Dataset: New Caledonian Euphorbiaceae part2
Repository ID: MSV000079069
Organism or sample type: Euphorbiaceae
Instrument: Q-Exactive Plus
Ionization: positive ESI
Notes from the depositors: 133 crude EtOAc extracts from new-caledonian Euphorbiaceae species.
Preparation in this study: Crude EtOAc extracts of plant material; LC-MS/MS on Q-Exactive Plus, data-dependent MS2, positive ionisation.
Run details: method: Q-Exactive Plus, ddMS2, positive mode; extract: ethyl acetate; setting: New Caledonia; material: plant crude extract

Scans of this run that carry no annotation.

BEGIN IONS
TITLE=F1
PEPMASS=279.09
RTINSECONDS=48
279.094 24
219.058 4
216.143 3
213.180 4
150.027 4
149.023 100
84.953 4
71.086 3
70.067 3
63.935 3
END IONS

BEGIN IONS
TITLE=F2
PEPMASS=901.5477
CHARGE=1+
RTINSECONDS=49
605.238 12
574.216 6
573.213 27
563.228 5
562.220 4
561.211 4
555.202 8
546.221 21
545.218 100
535.234 6
530.227 4
529.223 24
527.208 6
518.228 7
517.223 25
516.215 3
501.237 4
500.224 5
499.212 25
473.194 5
471.219 4
69.070 5
END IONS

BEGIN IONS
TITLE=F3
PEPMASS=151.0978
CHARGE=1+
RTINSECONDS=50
151.098 9
146.982 11
138.951 15
135.927 22
128.971 12
120.941 45
120.024 3
117.917 5
111.079 6
109.015 4
105.917 8
102.930 11
90.948 7
87.907 3
72.938 18
70.958 4
70.942 5
69.934 8
68.943 6
67.935 3
62.019 3
61.011 100
END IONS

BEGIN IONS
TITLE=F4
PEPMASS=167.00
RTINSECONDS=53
157.011 100
152.930 23
150.951 12
143.967 15
142.967 58
141.016 18
139.000 21
134.920 91
116.909 17
115.984 7
115.964 12
114.986 9
102.948 7
90.948 14
88.953 8
79.022 45
78.014 16
72.938 7
71.930 9
62.991 9
62.019 9
61.011 29
END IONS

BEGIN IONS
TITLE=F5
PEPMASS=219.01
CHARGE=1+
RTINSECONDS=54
219.010 12
201.000 6
196.956 9
192.962 62
178.946 11
174.951 8
168.961 7
159.007 100
158.014 14
157.011 61
152.967 20
150.951 40
140.996 5
134.956 52
79.022 5
63.007 6
61.011 22
END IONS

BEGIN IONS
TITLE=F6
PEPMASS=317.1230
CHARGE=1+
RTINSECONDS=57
245.873 5
155.070 100
137.060 54
127.039 18
119.049 33
109.065 7
99.044 5
97.029 11
87.044 6
85.029 77
69.034 6
65.898 7
65.894 4
61.029 6
61.011 9
END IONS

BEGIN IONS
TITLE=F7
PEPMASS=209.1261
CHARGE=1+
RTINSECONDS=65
209.126 59
204.939 5
203.938 100
186.928 12
185.964 16
185.928 44
184.969 9
168.917 4
167.954 4
145.068 14
134.920 11
81.070 36
79.055 4
61.011 5
END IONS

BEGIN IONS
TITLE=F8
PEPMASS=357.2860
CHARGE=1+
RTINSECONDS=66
357.286 49
341.262 4
340.258 32
339.275 12
322.249 10
244.202 49
228.179 7
227.175 100
226.191 9
209.165 24
131.118 31
114.092 98
113.107 4
96.081 13
END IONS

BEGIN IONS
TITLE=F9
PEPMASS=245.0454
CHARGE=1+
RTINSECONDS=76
230.908 13
212.897 18
185.964 100
185.006 37
184.970 12
184.933 6
168.962 5
167.954 62
166.995 41
166.967 5
166.923 9
159.008 52
157.011 19
150.951 16
149.943 16
134.920 20
114.092 5
109.026 6
88.953 11
84.960 5
65.894 5
61.011 14
END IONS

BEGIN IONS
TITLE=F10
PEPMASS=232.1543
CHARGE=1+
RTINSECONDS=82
214.143 28
132.102 19
115.095 5
115.075 3
114.091 100
101.060 5
96.081 5
69.070 5
55.055 5
END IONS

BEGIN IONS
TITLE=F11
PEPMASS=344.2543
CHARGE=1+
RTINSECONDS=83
327.226 12
326.244 15
244.202 11
228.159 14
227.175 35
214.144 4
131.118 21
115.095 4
114.092 100
96.081 6
89.060 9
END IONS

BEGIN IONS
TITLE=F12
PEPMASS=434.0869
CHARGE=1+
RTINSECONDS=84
254.023 21
234.990 100
233.982 14
232.995 7
224.013 35
216.979 8
215.972 8
199.977 6
198.968 6
197.961 5
186.969 9
185.961 18
182.003 5
176.013 4
170.003 10
169.966 5
168.958 33
161.960 10
157.966 6
146.003 13
144.958 9
127.992 20
END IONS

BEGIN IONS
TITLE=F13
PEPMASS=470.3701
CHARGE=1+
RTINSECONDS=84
470.370 46
454.343 5
453.343 23
452.359 18
435.333 5
358.288 7
357.286 47
340.259 43
339.275 13
323.252 4
322.248 31
244.202 44
228.179 7
228.159 11
227.175 87
226.191 21
210.149 4
209.165 47
131.118 20
114.091 100
113.108 9
96.081 20
END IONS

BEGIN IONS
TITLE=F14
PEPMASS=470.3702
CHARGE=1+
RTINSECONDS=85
470.370 31
454.345 9
453.345 19
452.359 12
358.288 13
357.286 33
341.262 12
340.257 29
323.252 10
322.249 25
245.205 10
244.202 32
228.179 14
228.159 10
227.175 70
226.191 16
210.168 10
209.165 35
131.118 20
115.095 10
114.092 100
96.081 25
END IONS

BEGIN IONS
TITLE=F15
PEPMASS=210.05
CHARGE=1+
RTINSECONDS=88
210.048 100
205.927 6
203.938 21
195.025 5
194.021 46
187.917 12
186.927 12
185.927 8
182.053 6
181.049 33
177.018 6
168.917 6
166.026 5
165.055 5
164.043 9
163.039 54
153.054 15
150.027 9
149.023 71
137.060 17
135.044 11
107.049 13
END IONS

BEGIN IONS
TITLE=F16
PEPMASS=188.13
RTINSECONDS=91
165.007 12
164.985 5
161.060 4
144.947 26
137.012 10
114.091 100
113.963 3
88.022 16
83.086 3
79.022 13
65.894 4
55.935 5
END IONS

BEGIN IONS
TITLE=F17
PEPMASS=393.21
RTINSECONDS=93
393.209 100
287.008 1
266.185 1
150.026 8
149.023 17
69.883 1
65.893 2
65.890 1
65.885 1
END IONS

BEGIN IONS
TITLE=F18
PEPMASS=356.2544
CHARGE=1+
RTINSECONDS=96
244.202 6
227.175 13
226.191 3
208.133 21
190.123 5
131.118 11
114.092 100
113.060 10
96.081 9
85.065 12
END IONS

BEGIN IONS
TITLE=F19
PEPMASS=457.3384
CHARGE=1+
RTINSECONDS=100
440.315 9
439.329 15
357.284 9
340.260 14
327.227 7
244.202 18
228.159 17
227.175 42
226.190 6
209.165 9
131.118 12
114.091 100
96.081 9
64.007 26
END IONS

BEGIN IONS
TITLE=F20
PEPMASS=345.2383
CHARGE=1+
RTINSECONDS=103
327.228 21
245.186 16
229.162 3
228.159 51
227.174 7
132.102 17
114.091 100
96.081 7
69.070 3
END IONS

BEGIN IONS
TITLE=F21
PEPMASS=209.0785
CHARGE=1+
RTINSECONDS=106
209.078 16
203.938 100
186.927 29
185.965 16
185.928 49
184.969 11
168.916 12
167.953 11
167.917 5
151.112 3
149.059 3
134.920 10
107.086 5
95.086 3
65.891 4
65.881 3
END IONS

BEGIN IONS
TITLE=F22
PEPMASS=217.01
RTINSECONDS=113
217.013 4
174.985 4
157.011 100
139.000 7
115.095 21
114.092 19
61.011 11
END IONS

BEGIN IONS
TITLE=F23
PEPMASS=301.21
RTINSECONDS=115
228.159 11
223.943 5
132.102 9
114.091 100
62.019 21
END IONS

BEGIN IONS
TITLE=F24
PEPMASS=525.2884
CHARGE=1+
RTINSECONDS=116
525.288 100
470.017 2
466.303 2
417.249 2
314.003 2
105.979 1
91.095 2
END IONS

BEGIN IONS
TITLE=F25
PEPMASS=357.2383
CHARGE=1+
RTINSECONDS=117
245.185 7
228.159 26
227.175 7
208.133 20
207.149 4
190.123 7
132.102 11
115.095 4
114.091 100
113.060 17
96.081 9
85.065 26
END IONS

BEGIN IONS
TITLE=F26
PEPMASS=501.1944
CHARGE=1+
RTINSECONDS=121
501.194 100
485.431 2
483.183 33
439.195 5
339.137 4
327.260 3
322.219 2
322.050 4
159.077 3
124.019 3
119.845 2
65.893 4
65.890 5
END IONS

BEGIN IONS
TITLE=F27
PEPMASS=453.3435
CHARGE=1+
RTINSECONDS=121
453.343 60
435.332 22
336.228 20
335.244 4
326.280 24
228.160 9
227.175 9
226.191 29
211.152 8
210.149 89
209.165 100
182.154 16
139.087 9
128.071 8
127.087 4
114.092 7
111.044 4
100.112 89
83.086 4
64.012 5
64.008 6
55.055 4
END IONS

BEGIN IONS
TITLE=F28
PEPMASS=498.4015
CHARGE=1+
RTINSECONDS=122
454.345 10
453.342 100
436.335 9
435.334 39
336.227 29
326.280 20
228.160 7
227.177 7
226.191 23
210.149 59
209.164 69
100.112 42
87.893 4
81.897 5
65.895 10
65.892 8
65.887 5
END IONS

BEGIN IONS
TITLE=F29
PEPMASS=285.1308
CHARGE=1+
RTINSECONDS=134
285.131 100
283.031 3
247.103 19
230.096 4
229.093 38
224.927 24
211.081 6
151.977 3
114.091 22
64.917 23
END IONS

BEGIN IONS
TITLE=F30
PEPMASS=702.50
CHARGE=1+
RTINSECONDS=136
702.752 1
702.497 86
701.493 100
END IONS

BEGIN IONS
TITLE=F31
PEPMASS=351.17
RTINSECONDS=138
351.170 100
333.159 16
291.149 29
286.692 3
285.697 4
274.122 13
273.925 3
273.139 9
248.108 12
246.128 16
229.156 6
228.159 3
220.112 15
209.164 6
195.092 21
168.081 19
144.081 9
124.076 16
114.092 82
96.081 16
79.022 9
69.070 8
END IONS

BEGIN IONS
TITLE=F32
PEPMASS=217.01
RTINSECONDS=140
174.985 3
157.011 100
155.070 5
139.000 7
115.095 5
114.091 65
111.045 3
64.095 3
64.091 4
61.011 15
END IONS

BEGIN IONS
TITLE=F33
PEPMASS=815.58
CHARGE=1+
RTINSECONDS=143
815.581 100
814.577 100
END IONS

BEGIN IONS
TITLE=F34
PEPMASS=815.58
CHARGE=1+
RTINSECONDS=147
815.580 100
483.712 1
281.818 1
86.947 1
END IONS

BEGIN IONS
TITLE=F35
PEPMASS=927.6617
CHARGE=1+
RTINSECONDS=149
927.661 100
END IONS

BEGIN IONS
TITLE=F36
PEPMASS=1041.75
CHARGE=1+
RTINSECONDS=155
1041.748 100
1040.745 83
END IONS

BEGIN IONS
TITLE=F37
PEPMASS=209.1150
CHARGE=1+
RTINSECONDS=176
209.115 6
204.937 10
203.938 100
190.933 3
186.966 4
186.927 45
185.966 17
185.928 53
184.969 15
174.985 5
168.916 20
167.954 14
163.112 4
149.059 6
134.920 6
121.065 5
117.960 5
109.101 4
107.086 4
95.086 6
93.071 4
89.041 3
END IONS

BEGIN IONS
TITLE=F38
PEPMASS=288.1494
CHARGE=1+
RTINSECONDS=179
288.149 63
196.094 8
195.091 100
94.065 10
END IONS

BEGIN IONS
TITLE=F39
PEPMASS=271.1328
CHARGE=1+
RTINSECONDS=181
271.132 5
254.126 7
253.122 57
251.107 3
238.099 18
225.127 4
225.091 3
211.112 4
211.075 4
188.078 7
187.075 100
151.075 4
64.011 11
END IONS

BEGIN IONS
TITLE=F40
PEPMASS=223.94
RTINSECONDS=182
200.972 6
178.946 8
177.956 19
165.055 11
165.006 33
159.946 6
156.983 7
155.975 28
151.958 6
150.951 7
137.011 10
134.956 7
121.065 10
118.925 8
107.086 4
93.070 13
90.948 8
72.938 8
71.930 15
62.019 100
61.011 8
55.935 12
END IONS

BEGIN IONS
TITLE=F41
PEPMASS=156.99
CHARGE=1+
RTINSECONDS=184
133.975 9
133.950 4
126.955 6
125.002 100
116.005 5
115.964 53
110.071 3
106.992 93
97.008 30
92.948 4
78.997 16
74.938 15
61.011 4
53.940 4
END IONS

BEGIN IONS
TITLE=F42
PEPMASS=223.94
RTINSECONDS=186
178.945 6
177.956 17
165.054 14
165.006 31
159.945 7
156.982 9
155.974 26
150.951 7
146.996 3
137.964 8
137.012 7
134.956 6
121.065 8
118.925 11
105.917 3
93.070 13
90.948 11
72.937 10
71.930 12
62.019 100
61.011 8
55.935 9
END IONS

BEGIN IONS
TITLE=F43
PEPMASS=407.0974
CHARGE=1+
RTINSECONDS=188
339.827 4
290.100 3
197.081 12
183.065 38
166.059 5
165.054 100
155.033 6
147.044 4
137.023 14
114.091 25
113.024 4
71.013 3
69.070 3
63.925 58
END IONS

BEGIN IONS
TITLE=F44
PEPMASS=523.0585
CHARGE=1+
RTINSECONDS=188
421.044 5
404.039 6
403.033 68
396.093 4
385.022 18
375.036 5
359.043 21
357.028 5
342.035 7
341.033 69
309.026 5
271.049 15
256.997 7
253.038 14
231.017 5
229.002 5
213.007 67
194.996 100
176.985 24
65.891 7
65.888 6
65.882 5
END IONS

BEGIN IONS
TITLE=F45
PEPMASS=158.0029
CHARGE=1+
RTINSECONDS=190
153.956 5
146.961 9
135.945 17
128.951 34
125.002 94
117.959 6
115.964 11
114.972 4
107.951 5
106.992 100
97.008 28
90.948 6
88.969 5
78.997 19
74.938 4
72.938 4
55.935 28
END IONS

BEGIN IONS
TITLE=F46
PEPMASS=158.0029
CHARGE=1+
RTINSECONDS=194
153.956 5
146.961 9
135.945 17
128.951 33
125.002 93
117.959 7
117.935 3
115.964 10
114.972 4
107.951 5
106.992 100
97.008 29
90.948 6
88.969 5
78.997 20
74.938 4
72.938 5
55.935 27
END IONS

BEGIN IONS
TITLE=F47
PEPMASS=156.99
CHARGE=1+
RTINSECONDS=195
133.974 9
126.955 6
125.002 100
116.005 4
115.964 52
106.992 98
97.008 32
92.948 5
78.997 19
74.938 15
61.011 4
53.940 4
END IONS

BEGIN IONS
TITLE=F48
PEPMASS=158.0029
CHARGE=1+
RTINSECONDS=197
153.956 5
146.961 8
135.945 17
128.951 33
125.002 92
117.959 8
117.935 3
115.964 11
114.972 4
107.951 5
106.992 100
97.008 29
90.948 6
88.969 4
78.997 19
74.938 5
72.938 4
55.935 27
END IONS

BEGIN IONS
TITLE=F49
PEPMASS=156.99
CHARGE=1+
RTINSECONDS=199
133.975 9
126.955 5
125.002 100
116.005 3
115.964 53
106.992 91
97.008 29
92.948 5
78.997 17
74.938 17
63.987 3
61.011 3
53.940 3
END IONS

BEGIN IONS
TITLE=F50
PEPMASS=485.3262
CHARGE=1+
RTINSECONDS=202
203.143 34
193.122 34
189.127 39
187.148 40
185.132 57
175.148 65
173.132 55
171.117 41
161.132 83
159.117 48
157.101 32
149.132 32
147.117 76
145.101 38
135.117 59
133.101 100
121.101 96
119.086 68
109.101 37
107.086 76
95.086 50
69.070 50
END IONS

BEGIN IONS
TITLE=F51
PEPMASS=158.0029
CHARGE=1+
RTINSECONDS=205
153.956 5
146.961 9
135.945 16
128.951 33
125.002 95
117.960 8
117.935 3
115.964 12
114.972 3
107.951 5
106.992 100
97.008 28
90.948 5
88.969 4
78.997 19
74.938 4
72.938 4
55.935 27
END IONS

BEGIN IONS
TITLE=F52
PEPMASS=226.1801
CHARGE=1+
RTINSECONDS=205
226.180 29
181.158 14
181.086 16
180.174 100
173.132 13
163.148 50
124.112 14
121.101 38
114.092 13
111.081 18
107.086 40
97.101 44
97.065 15
95.086 48
93.070 22
83.086 69
81.070 58
71.086 14
69.070 36
67.055 19
57.070 22
55.055 27
END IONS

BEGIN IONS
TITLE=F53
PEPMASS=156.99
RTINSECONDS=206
133.974 8
126.955 5
125.002 100
116.005 3
115.964 52
106.992 97
97.008 30
92.948 5
78.997 17
74.938 16
61.011 4
53.940 4
END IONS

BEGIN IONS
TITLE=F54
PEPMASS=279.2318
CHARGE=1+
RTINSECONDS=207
279.231 12
261.221 14
161.132 13
149.132 11
149.023 21
147.116 13
137.132 11
135.117 26
133.101 11
123.117 24
121.101 35
119.086 11
109.101 55
107.086 29
95.086 100
93.070 27
83.086 18
81.070 100
79.055 17
69.070 33
67.055 70
55.055 15
END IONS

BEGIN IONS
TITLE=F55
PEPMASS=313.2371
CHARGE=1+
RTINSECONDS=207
218.869 20
147.117 9
139.112 25
137.096 27
135.117 28
133.101 19
125.096 19
123.117 22
121.101 71
119.086 26
109.101 71
107.086 36
97.102 37
95.086 100
93.070 54
85.065 16
83.086 32
81.070 73
79.055 19
69.070 50
67.055 65
55.055 21
END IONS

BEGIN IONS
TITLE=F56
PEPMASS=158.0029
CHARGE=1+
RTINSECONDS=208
153.956 5
146.961 8
135.945 16
128.951 33
125.003 94
117.960 7
115.964 12
114.972 4
107.951 5
106.992 100
97.008 28
90.948 6
88.969 4
78.997 20
74.938 4
72.938 4
55.935 24
END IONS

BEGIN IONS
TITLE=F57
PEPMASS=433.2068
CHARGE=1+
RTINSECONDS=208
217.107 9
173.081 20
156.074 5
155.070 100
129.055 4
127.075 6
111.044 23
101.060 3
83.050 10
55.055 6
END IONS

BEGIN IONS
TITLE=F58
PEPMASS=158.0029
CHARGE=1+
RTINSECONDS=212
153.956 4
146.961 7
135.945 16
128.951 32
125.002 96
117.960 8
115.964 14
114.972 3
107.951 5
106.992 100
97.008 29
90.948 6
88.969 4
78.997 20
74.938 5
72.938 4
55.935 24
END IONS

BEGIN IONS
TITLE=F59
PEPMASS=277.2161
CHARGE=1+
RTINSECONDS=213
277.215 56
149.133 28
147.117 33
135.116 47
133.101 36
121.101 53
119.085 28
111.080 30
109.101 30
107.086 71
105.070 30
95.086 36
93.070 100
91.055 28
83.086 35
81.070 67
79.055 56
71.086 20
69.070 24
67.055 56
55.055 31
55.018 21
END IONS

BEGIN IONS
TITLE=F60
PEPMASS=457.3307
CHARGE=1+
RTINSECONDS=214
291.195 41
187.148 43
185.132 43
173.132 50
171.117 43
161.132 52
159.116 52
147.116 64
145.101 56
137.096 49
135.117 44
133.101 79
123.117 42
123.081 60
121.101 75
119.086 78
109.101 70
107.086 81
95.086 89
85.065 100
81.070 51
63.992 55
END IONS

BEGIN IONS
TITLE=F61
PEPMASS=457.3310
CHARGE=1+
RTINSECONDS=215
187.148 44
185.132 53
173.132 48
171.116 42
161.132 46
159.117 72
149.132 39
147.117 72
145.101 55
137.096 47
135.117 55
133.101 64
123.117 48
123.080 59
121.101 93
119.086 76
109.101 99
107.086 93
95.086 80
93.070 53
85.065 100
81.070 57
END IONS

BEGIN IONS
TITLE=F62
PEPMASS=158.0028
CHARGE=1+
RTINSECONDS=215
153.956 4
146.961 8
135.945 15
128.951 31
125.003 92
117.960 7
115.964 12
114.972 4
107.951 5
106.992 100
97.008 28
90.948 6
88.969 4
78.997 19
74.938 4
72.938 4
55.935 24
END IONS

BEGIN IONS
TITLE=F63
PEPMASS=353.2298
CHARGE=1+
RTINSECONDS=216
353.229 100
317.199 8
229.883 6
221.135 6
213.095 7
200.164 7
195.098 7
182.938 6
133.102 6
121.101 6
119.086 6
114.092 7
109.102 9
103.858 5
96.081 6
81.070 7
69.071 8
65.039 5
END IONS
